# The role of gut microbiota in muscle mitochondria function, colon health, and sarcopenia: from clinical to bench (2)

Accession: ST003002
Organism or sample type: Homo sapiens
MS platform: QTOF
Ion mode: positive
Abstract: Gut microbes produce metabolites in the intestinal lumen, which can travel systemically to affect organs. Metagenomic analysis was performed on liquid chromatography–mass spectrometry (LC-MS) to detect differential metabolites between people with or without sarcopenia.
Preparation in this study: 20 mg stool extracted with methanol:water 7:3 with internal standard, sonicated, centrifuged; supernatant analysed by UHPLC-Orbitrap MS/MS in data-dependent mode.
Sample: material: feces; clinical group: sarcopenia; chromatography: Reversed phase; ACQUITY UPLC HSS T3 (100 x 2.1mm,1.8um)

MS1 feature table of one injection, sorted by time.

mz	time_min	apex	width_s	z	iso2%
70.942	1.66	3.1e2	12	-	-
139.123	1.66	2.9e2	4	-	-
102.969	1.66	9.3e2	72	-	-
142.061	1.66	8.7e2	4	-	-
171.966	1.66	8.7e2	18	-	-
113.963	1.66	7.5e2	71	-	-
143.019	1.66	5.7e2	55	-	-
158.937	1.66	5.1e2	66	-	-
277.075	1.66	4.4e2	4	-	-
142.954	1.66	4.0e2	29	-	-
78.023	1.66	3.9e2	12	-	-
217.191	1.66	3.0e2	3	-	-
128.951	1.67	4.6e2	69	-	-
229.093	1.67	3.4e2	3	-	-
70.958	1.68	8.0e2	58	-	-
231.170	1.69	1.4e3	6	-	-
190.143	1.69	4.1e2	5	-	-
209.092	1.69	3.6e2	3	-	-
150.055	1.70	1.1e3	3	-	-
136.922	1.70	4.8e2	103	-	-
224.103	1.70	2.5e2	2	-	-
87.044	1.71	7.5e2	5	-	-
112.953	1.71	6.5e2	65	-	-
168.064	1.71	5.0e2	5	-	-
226.118	1.71	4.8e2	3	-	-
171.982	1.71	9.4e2	6	-	-
112.076	1.71	6.1e2	7	-	-
225.121	1.71	5.9e2	4	-	-
98.963	1.71	4.8e2	2	-	-
231.017	1.71	4.2e2	4	-	-
212.023	1.71	4.1e2	4	-	-
152.985	1.72	1.3e3	5	-	-
90.056	1.72	6.0e2	4	-	-
177.014	1.72	5.3e2	4	-	-
143.118	1.72	5.0e2	4	-	-
288.181	1.72	4.5e2	5	-	-
262.110	1.72	3.8e2	2	-	-
127.956	1.72	3.6e2	11	-	-
281.068	1.72	3.5e2	3	-	-
167.056	1.72	3.2e2	2	-	-
259.083	1.72	3.1e2	2	-	-
289.059	1.73	7.4e2	2	-	-
201.060	1.73	4.5e2	3	-	-
111.984	1.73	4.1e2	34	-	-
127.075	1.73	4.0e2	9	-	-
304.024	1.73	3.7e2	2	-	-
217.038	1.74	1.3e3	5	-	-
219.134	1.74	1.3e3	5	-	-
159.112	1.74	8.0e2	5	-	-
275.080	1.74	6.2e2	2	-	-
255.141	1.74	3.8e2	5	-	-
82.014	1.74	3.1e2	5	-	-
170.002	1.75	7.7e2	4	-	-
163.034	1.75	4.9e2	3	-	-
69.070	1.75	4.4e2	5	-	-
261.101	1.75	4.1e2	2	-	-
206.034	1.75	4.0e2	2	-	-
139.007	1.75	3.9e2	3	-	-
214.107	1.75	3.0e2	2	-	-
254.139	1.76	7.7e2	3	-	-
56.966	1.76	6.0e2	8	-	-
81.070	1.76	4.3e2	13	-	-
243.134	1.76	1.2e3	4	-	-
192.123	1.76	3.5e2	2	-	-
187.081	1.76	3.2e2	3	-	-
87.100	1.76	2.9e2	8	-	-
209.128	1.77	1.2e3	5	-	-
197.127	1.77	4.2e2	3	-	-
115.953	1.77	4.0e2	37	-	-
367.231	1.78	1.1e3	3	-	-
211.084	1.78	9.3e2	5	-	-
271.097	1.78	4.0e2	2	-	-
345.286	1.79	1.4e3	3	-	-
246.145	1.79	7.6e2	5	-	-
113.108	1.79	5.3e2	5	-	-
215.176	1.79	3.8e2	3	-	-
109.051	1.79	3.7e2	2	-	-
297.101	1.80	7.8e2	6	-	-
149.060	1.81	1.4e3	3	-	-
79.055	1.81	1.2e3	4	-	-
204.033	1.81	9.7e2	4	-	-
210.050	1.81	6.7e2	3	-	-
175.008	1.81	6.4e2	3	-	-
248.076	1.81	4.4e2	3	-	-
286.036	1.81	3.7e2	2	-	-
91.055	1.81	9.3e2	5	-	-
267.028	1.81	7.6e2	4	-	-
339.039	1.81	7.4e2	3	-	-
223.143	1.81	5.8e2	8	-	-
105.045	1.81	4.3e2	3	-	-
295.128	1.81	3.6e2	2	-	-
289.010	1.81	3.1e2	2	-	-
260.160	1.82	1.0e3	5	-	-
93.070	1.82	7.3e2	4	-	-
331.950	1.82	5.2e2	56	-	-
285.144	1.83	1.1e3	4	-	-
157.134	1.85	3.4e2	2	-	-
211.105	1.85	2.9e2	3	-	-
176.070	1.86	5.6e2	6	-	-
262.981	1.86	3.1e2	5	-	-
